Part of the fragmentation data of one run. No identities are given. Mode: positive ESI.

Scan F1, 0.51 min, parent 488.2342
**ABUNDANT, >30%** 86.0980 132.1019
**LESS ABUNDANT, 10-30%** 258.0940
**LOW ABUNDANCE, <10%** 133.1049 137.0463

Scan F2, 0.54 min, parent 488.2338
**ABUNDANT, >30%** 86.0975 132.1020 258.0940
**LOW ABUNDANCE, <10%** 133.1055 137.0453

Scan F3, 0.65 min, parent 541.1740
**ABUNDANT, >30%** 541.1736
**LESS ABUNDANT, 10-30%** 379.1221
**LOW ABUNDANCE, <10%** 136.0755 137.0497 165.0535 258.0499 258.0938 272.0631 279.0738 288.0843 308.0929 347.0928

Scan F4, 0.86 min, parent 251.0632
**ABUNDANT, >30%** 137.0457 234.9514
**LESS ABUNDANT, 10-30%** 136.0608
**LOW ABUNDANCE, <10%** 110.0354 174.9870 198.9303 216.9413

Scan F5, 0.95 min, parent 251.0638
**ABUNDANT, >30%** 137.0457
**LESS ABUNDANT, 10-30%** 136.0619 234.9505

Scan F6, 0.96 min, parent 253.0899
**ABUNDANT, >30%** 137.0459
**LESS ABUNDANT, 10-30%** 136.0622 234.9520
**LOW ABUNDANCE, <10%** 138.0486

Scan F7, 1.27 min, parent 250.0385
**ABUNDANT, >30%** 137.0457
**LESS ABUNDANT, 10-30%** 136.0619 234.9513
**LOW ABUNDANCE, <10%** 176.0396 178.0534 196.0617

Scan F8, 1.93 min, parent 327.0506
**ABUNDANT, >30%** 183.0078 201.0183 219.0281
**LESS ABUNDANT, 10-30%** 110.9745 164.9966 247.0248
**LOW ABUNDANCE, <10%** 84.0473 84.9612 120.0859 132.0772 146.9965 202.0195 229.0120

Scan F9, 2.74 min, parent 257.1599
**ABUNDANT, >30%** 198.1121
**LESS ABUNDANT, 10-30%** 70.0681 84.0821 100.0771 116.0697 148.1110
**LOW ABUNDANCE, <10%** 84.9624 110.0728 112.0516 114.0575 120.0776 126.0532 143.0404 149.1151 151.0365 159.0339 160.1061 175.1201 197.1291 199.1171 234.9473 236.9438 252.9607 257.1622

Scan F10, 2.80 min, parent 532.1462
**ABUNDANT, >30%** 112.0514
**LESS ABUNDANT, 10-30%** 152.0680 155.0808 242.1024
**LOW ABUNDANCE, <10%** 81.0359 84.0794 111.0457 113.0533 126.0543 127.0485 128.0703 129.1021 138.0557 170.0789 229.1170 287.1239 302.1383

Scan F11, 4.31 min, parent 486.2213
**ABUNDANT, >30%** 110.0718 156.0773 484.3019
**LESS ABUNDANT, 10-30%** 120.0803 428.8565 483.2708
**LOW ABUNDANCE, <10%** 86.0979 116.0718 159.1190 173.1286 180.1042 182.0819 199.1496 211.1236 345.1403 349.1458 368.8889 385.0422 438.2975 466.3029

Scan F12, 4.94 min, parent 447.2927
**ABUNDANT, >30%** 447.2933
**LOW ABUNDANCE, <10%** 149.1350 187.1103 445.2714

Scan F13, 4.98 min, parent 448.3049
**ABUNDANT, >30%** 448.3041
**LOW ABUNDANCE, <10%** 371.2025 445.2629 446.2923

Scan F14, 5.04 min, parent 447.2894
**ABUNDANT, >30%** 445.2780 447.2943
**LOW ABUNDANCE, <10%** 145.1018 192.1108 427.0719

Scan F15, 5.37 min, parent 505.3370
**ABUNDANT, >30%** 505.3333
**LESS ABUNDANT, 10-30%** 187.1473 503.3196
**LOW ABUNDANCE, <10%** 105.0695 107.0842 133.1017 135.1162 157.1008 159.1178 161.1341 163.1133 171.1183 173.1324 175.1496 187.1085 189.1298 193.1585 199.1522 201.1612 245.1436 269.1902 429.2311 447.2391 474.7956 485.3208

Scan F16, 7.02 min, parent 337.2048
**ABUNDANT, >30%** 337.2047
**LESS ABUNDANT, 10-30%** 319.1927
**LOW ABUNDANCE, <10%** 320.1990 335.1825

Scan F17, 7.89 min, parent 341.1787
**ABUNDANT, >30%** 341.1793
**LOW ABUNDANCE, <10%** 110.9760 129.9947 183.0329 201.0436 205.0549 217.0520 223.0635 229.0783 269.1106

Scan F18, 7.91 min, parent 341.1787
**ABUNDANT, >30%** 341.1786
**LOW ABUNDANCE, <10%** 128.9836 129.9947 135.0111 137.0274 151.0466 202.0496 211.0623 229.0699 251.0965

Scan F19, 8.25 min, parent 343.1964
**ABUNDANT, >30%** 343.1952
**LOW ABUNDANCE, <10%** 148.0026 183.0325 193.0537 202.0479 229.0746

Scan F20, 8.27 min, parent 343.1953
**ABUNDANT, >30%** 343.1942
**LOW ABUNDANCE, <10%** 129.9965 137.0249 202.0452 211.0635

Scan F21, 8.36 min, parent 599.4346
**ABUNDANT, >30%** 337.2052
**LESS ABUNDANT, 10-30%** 319.1952 338.2086 355.2164

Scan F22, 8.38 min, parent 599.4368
**ABUNDANT, >30%** 337.2050
**LESS ABUNDANT, 10-30%** 319.1958 338.2081 355.2167

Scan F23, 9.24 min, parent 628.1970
**ABUNDANT, >30%** 223.0638 285.0093 299.0623 355.0704 356.0716
**LESS ABUNDANT, 10-30%** 73.0482 224.0661 225.0428 281.0496 300.0628 357.0672 359.0284 371.1027
**LOW ABUNDANCE, <10%** 91.0580 149.0449 167.0542 226.0446 227.0378 266.9970 286.0115 287.0099 297.0832 301.0622 341.0189 360.0285 372.1035 373.0825 429.0890

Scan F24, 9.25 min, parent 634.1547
**ABUNDANT, >30%** 357.0681 634.1560
**LESS ABUNDANT, 10-30%** 223.0629 225.0612 300.0632 301.0590 302.0659 356.0694 358.0659 361.0279
**LOW ABUNDANCE, <10%** 73.0496 224.0651 226.0462 227.0399 285.0118 286.0147 287.0073 288.0096 299.0580 305.0211 355.0696 359.0630 362.0325 373.0980 374.1112

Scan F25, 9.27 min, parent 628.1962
**ABUNDANT, >30%** 223.0641 225.0440 285.0092 299.0620 355.0702 356.0682
**LESS ABUNDANT, 10-30%** 73.0489 224.0623 281.0515 286.0077 300.0652 357.0676 359.0296 360.0294 371.1017
**LOW ABUNDANCE, <10%** 91.0594 149.0466 167.0561 226.0445 267.0011 287.0092 297.0834 301.0583 303.0196 372.1004 373.0880 429.0935 430.0887

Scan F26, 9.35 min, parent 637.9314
**ABUNDANT, >30%** 87.0460 635.1465
**LESS ABUNDANT, 10-30%** 88.0472 90.9792 226.9536 636.1468

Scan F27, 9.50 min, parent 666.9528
**ABUNDANT, >30%** 87.0443 203.1280 646.4201

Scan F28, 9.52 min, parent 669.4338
**ABUNDANT, >30%** 87.0455 669.4319
**LOW ABUNDANCE, <10%** 646.4308

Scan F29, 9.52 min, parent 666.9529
**ABUNDANT, >30%** 87.0453
**LESS ABUNDANT, 10-30%** 133.0847 646.4232

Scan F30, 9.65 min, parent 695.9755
**ABUNDANT, >30%** 87.0454 675.4500
**LESS ABUNDANT, 10-30%** 117.0950 203.1264 675.9503

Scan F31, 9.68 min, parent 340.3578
**ABUNDANT, >30%** 340.3591
**LESS ABUNDANT, 10-30%** 88.0773

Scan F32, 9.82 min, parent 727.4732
**ABUNDANT, >30%** 727.4745
**LESS ABUNDANT, 10-30%** 87.0459 725.4921 725.8327
**LOW ABUNDANCE, <10%** 145.0874 203.1277 704.4731 724.8223 725.1591

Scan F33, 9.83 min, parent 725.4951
**ABUNDANT, >30%** 87.0455 725.5004
**LESS ABUNDANT, 10-30%** 117.0911 203.1258 417.2507 533.3250 704.4717

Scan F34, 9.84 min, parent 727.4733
**ABUNDANT, >30%** 727.4756
**LESS ABUNDANT, 10-30%** 87.0458 725.4938
**LOW ABUNDANCE, <10%** 88.0464 117.0888 200.1196 203.1286 704.4710 704.9844 706.4910 724.8114 725.1438 725.8378

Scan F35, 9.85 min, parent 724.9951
**ABUNDANT, >30%** 87.0458 145.0866 203.1285 233.1777 261.1750 704.4810

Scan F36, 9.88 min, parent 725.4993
**ABUNDANT, >30%** 87.0450 203.1279 725.4973
**LESS ABUNDANT, 10-30%** 200.1218 417.2481 704.4627 704.9694

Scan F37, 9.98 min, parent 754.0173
**ABUNDANT, >30%** 87.0450
**LESS ABUNDANT, 10-30%** 117.0924 157.1214 200.1236 203.1289 261.1709 734.0045 734.5038

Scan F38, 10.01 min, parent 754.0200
**ABUNDANT, >30%** 87.0455 203.1286
**LESS ABUNDANT, 10-30%** 117.0921 200.1199 417.2439 475.2813

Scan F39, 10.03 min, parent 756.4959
**ABUNDANT, >30%** 756.4948
**LESS ABUNDANT, 10-30%** 87.0455
**LOW ABUNDANCE, <10%** 81.0321 145.0854 200.1209 203.1262 229.1482 261.1709 417.2567 475.2950

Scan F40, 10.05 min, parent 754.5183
**ABUNDANT, >30%** 87.0440 203.1296
**LESS ABUNDANT, 10-30%** 533.3305

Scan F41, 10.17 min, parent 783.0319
**ABUNDANT, >30%** 87.0456
**LESS ABUNDANT, 10-30%** 99.0859 117.0911 200.1239 203.1281 204.1333 418.2484 438.2939 467.3184 762.4838 762.5220

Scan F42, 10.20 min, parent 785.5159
**ABUNDANT, >30%** 785.5179
**LESS ABUNDANT, 10-30%** 87.0457
**LOW ABUNDANCE, <10%** 88.0483 115.0749 203.1256 261.1718 284.8109 319.2103 417.2459 765.5043 782.1854 783.1965 783.5339 783.8749

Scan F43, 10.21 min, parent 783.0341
**ABUNDANT, >30%** 87.0453 203.1308 781.1951
**LESS ABUNDANT, 10-30%** 117.0923 319.2160 762.5138

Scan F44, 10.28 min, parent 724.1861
**ABUNDANT, >30%** 87.0435 117.0913 157.1035 175.1334 342.8033 409.2660 429.2859 438.2914 447.2941 467.8140 496.3430 505.3384 525.3535 563.3778 612.4210 621.4289 679.4643 720.4948

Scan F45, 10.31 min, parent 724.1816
**ABUNDANT, >30%** 87.0448 117.0909 175.1347 215.1499 216.9218 233.1690 351.7336 380.2427 389.2494 400.2674 409.2626 438.2881 447.2950 467.3096 496.3318 496.8290 546.3780 554.3640 587.5538 621.4257 679.4503 721.4827

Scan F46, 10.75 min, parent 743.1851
**ABUNDANT, >30%** 87.0458 115.0765 117.0925 175.1332 200.1213 409.2699 438.2916 438.7926 447.2901 496.3251 505.3397 525.8517 737.5091 741.4987

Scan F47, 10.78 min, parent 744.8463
**ABUNDANT, >30%** 744.8395
**LESS ABUNDANT, 10-30%** 87.0455 351.2253 467.3025 496.3325 496.8418 505.3404 742.0007
**LOW ABUNDANCE, <10%** 117.0907 157.1055 216.9222 233.1743 380.2488 389.2437 409.2632 429.2852 438.7907 447.3043 563.3707 583.3886 679.4604 737.5051

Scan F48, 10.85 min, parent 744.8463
**ABUNDANT, >30%** 744.8431
**LESS ABUNDANT, 10-30%** 525.3513
**LOW ABUNDANCE, <10%** 99.0818 117.0928 186.1245 331.2105 389.2513 409.2661 409.7706 438.2905 438.7924 447.2889 467.3142 467.8163 496.3252 496.8430 505.3375 554.3768 563.3781 621.4166 679.4574 737.4984

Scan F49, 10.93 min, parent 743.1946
**ABUNDANT, >30%** 87.0468 90.9793 117.0927 157.1026 158.9644 175.1311 186.1240 216.9199 226.9508 342.7226 389.2556 409.2735 409.7721 438.2890 447.2979 467.3109 467.8188 496.8280 505.3310 525.8523 563.3746 679.4658 729.4984 737.5004 741.4958

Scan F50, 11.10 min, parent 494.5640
**ABUNDANT, >30%** 494.5647
**LESS ABUNDANT, 10-30%** 90.9780 158.9659 226.9507
**LOW ABUNDANCE, <10%** 135.0035 162.9972 336.8007

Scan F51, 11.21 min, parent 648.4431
**ABUNDANT, >30%** 648.4454
**LESS ABUNDANT, 10-30%** 158.9644
**LOW ABUNDANCE, <10%** 90.9781 107.9684 175.0339 175.1315 226.9507 351.2221 389.2508 390.2558 409.2679 447.2921 467.3099 505.3429 563.3740 621.4234 646.4370

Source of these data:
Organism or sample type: Mus musculus
MS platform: maXis
Study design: Untargeted LC-MS/MS metabolomics of mouse samples from a study of type I and type II natural killer T cells in non-alcoholic steatohepatitis.
Preparation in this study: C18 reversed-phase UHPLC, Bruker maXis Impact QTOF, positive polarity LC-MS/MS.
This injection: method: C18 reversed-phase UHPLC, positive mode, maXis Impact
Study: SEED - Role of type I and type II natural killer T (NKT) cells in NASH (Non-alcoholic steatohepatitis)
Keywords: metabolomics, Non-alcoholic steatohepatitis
